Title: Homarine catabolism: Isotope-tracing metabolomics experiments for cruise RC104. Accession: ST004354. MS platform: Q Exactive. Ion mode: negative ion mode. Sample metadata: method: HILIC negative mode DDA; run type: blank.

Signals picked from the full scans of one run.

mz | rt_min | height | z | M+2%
100.0026 | 16.90 | 2.0e4 | - | -
199.9376 | 16.90 | 1.2e4 | - | -
147.0299 | 16.90 | 1.2e4 | - | -
264.9102 | 16.92 | 1.5e4 | - | -
171.0189 | 16.92 | 1.1e4 | - | -
212.2361 | 16.94 | 3.7e4 | - | -
265.9094 | 16.94 | 2.3e4 | - | -
280.9051 | 16.94 | 1.9e4 | - | -
194.9691 | 16.96 | 1.5e4 | - | -
283.8794 | 16.96 | 1.5e4 | - | -
149.0345 | 16.96 | 1.0e4 | - | -
261.9127 | 16.98 | 2.0e4 | - | -
274.9215 | 16.98 | 1.7e4 | - | -
319.8849 | 16.98 | 1.1e4 | - | -
118.0397 | 17.00 | 7.9e4 | - | -
140.0453 | 17.00 | 3.0e4 | - | -
93.0444 | 17.00 | 1.3e4 | - | -
340.9159 | 17.00 | 1.2e4 | - | -
171.0666 | 17.02 | 6.4e4 | - | -
66.0084 | 17.02 | 6.0e4 | - | -
111.0186 | 17.02 | 5.1e4 | - | -
211.2790 | 17.02 | 3.7e4 | - | -
152.0454 | 17.02 | 3.5e4 | - | -
144.0555 | 17.02 | 3.5e4 | - | -
207.9523 | 17.02 | 3.4e4 | - | -
177.0772 | 17.02 | 3.2e4 | - | -
135.0300 | 17.02 | 2.7e4 | - | -
117.0193 | 17.02 | 2.4e4 | - | -
119.0601 | 17.02 | 2.3e4 | - | -
112.0391 | 17.02 | 2.3e4 | - | -
178.0612 | 17.02 | 1.8e4 | - | -
108.0383 | 17.02 | 1.8e4 | - | -
92.0321 | 17.02 | 1.7e4 | - | -
142.0398 | 17.02 | 1.3e4 | - | -
191.0930 | 17.02 | 1.2e4 | - | -
125.0707 | 17.02 | 1.1e4 | - | -
122.0710 | 17.02 | 1.1e4 | - | -
198.0778 | 17.05 | 2.6e4 | - | -
102.9873 | 17.05 | 1.3e4 | - | -
147.0664 | 17.07 | 6.3e4 | - | -
90.0084 | 17.07 | 5.4e4 | - | -
160.0505 | 17.07 | 4.5e4 | - | -
187.0616 | 17.07 | 4.3e4 | - | -
201.0772 | 17.07 | 2.2e4 | - | -
161.0821 | 17.07 | 1.9e4 | - | -
107.0366 | 17.07 | 1.8e4 | - | -
203.0929 | 17.07 | 1.8e4 | - | -
196.0620 | 17.07 | 1.8e4 | - | -
188.0568 | 17.07 | 1.7e4 | - | -
237.1238 | 17.07 | 1.5e4 | - | -
117.0445 | 17.07 | 1.5e4 | - | -
156.0556 | 17.07 | 1.5e4 | - | -
185.0824 | 17.07 | 1.4e4 | - | -
191.0565 | 17.07 | 1.4e4 | - | -
176.0456 | 17.07 | 1.2e4 | - | -
94.9629 | 17.09 | 5.4e4 | - | -
212.0254 | 17.11 | 1.7e4 | - | -
176.0819 | 17.11 | 1.3e4 | - | -
108.0441 | 17.11 | 1.2e4 | - | -
221.1538 | 17.11 | 1.1e4 | - | -
61.0167 | 17.13 | 8.0e4 | - | -
134.9599 | 17.13 | 2.0e4 | - | -
222.9141 | 17.13 | 1.5e4 | - | -
300.9234 | 17.15 | 1.6e4 | - | -
211.7863 | 17.15 | 1.0e4 | - | -
66.0084 | 17.17 | 6.1e4 | - | -
212.8739 | 17.17 | 5.0e4 | - | -
211.2788 | 17.17 | 4.9e4 | - | -
304.8860 | 17.17 | 2.0e4 | - | -
151.0614 | 17.17 | 1.9e4 | - | -
193.0722 | 17.17 | 1.7e4 | - | -
215.0819 | 17.17 | 1.6e4 | - | -
253.9239 | 17.17 | 1.2e4 | - | -
148.0616 | 17.17 | 1.2e4 | - | -
67.0288 | 17.17 | 1.1e4 | - | -
212.0184 | 17.19 | 2.9e4 | - | -
298.9029 | 17.19 | 1.4e4 | - | -
322.9179 | 17.19 | 1.3e4 | - | -
232.9641 | 17.19 | 1.2e4 | - | -
141.0002 | 17.21 | 7.3e4 | - | -
264.9102 | 17.21 | 1.4e4 | - | -
92.9742 | 17.24 | 2.0e4 | - | -
135.0662 | 17.24 | 1.1e4 | - | -
251.9204 | 17.24 | 1.1e4 | - | -
150.9583 | 17.26 | 5.6e4 | - | -
274.9089 | 17.26 | 1.8e4 | - | -
212.1236 | 17.26 | 1.7e4 | - | -
306.8992 | 17.26 | 1.2e4 | - | -
250.9218 | 17.28 | 1.4e4 | - | -
187.9297 | 17.28 | 1.4e4 | - | -
338.8956 | 17.28 | 1.2e4 | - | -
203.9281 | 17.30 | 1.8e4 | - | -
61.0036 | 17.30 | 1.1e4 | - | -
96.9834 | 17.30 | 1.1e4 | - | -
265.9093 | 17.32 | 1.9e4 | - | -
157.0102 | 17.32 | 1.5e4 | - | -
242.9214 | 17.34 | 1.5e4 | - | -
199.9563 | 17.34 | 1.1e4 | - | -
212.1309 | 17.37 | 3.3e4 | - | -
151.0502 | 17.37 | 1.8e4 | - | -
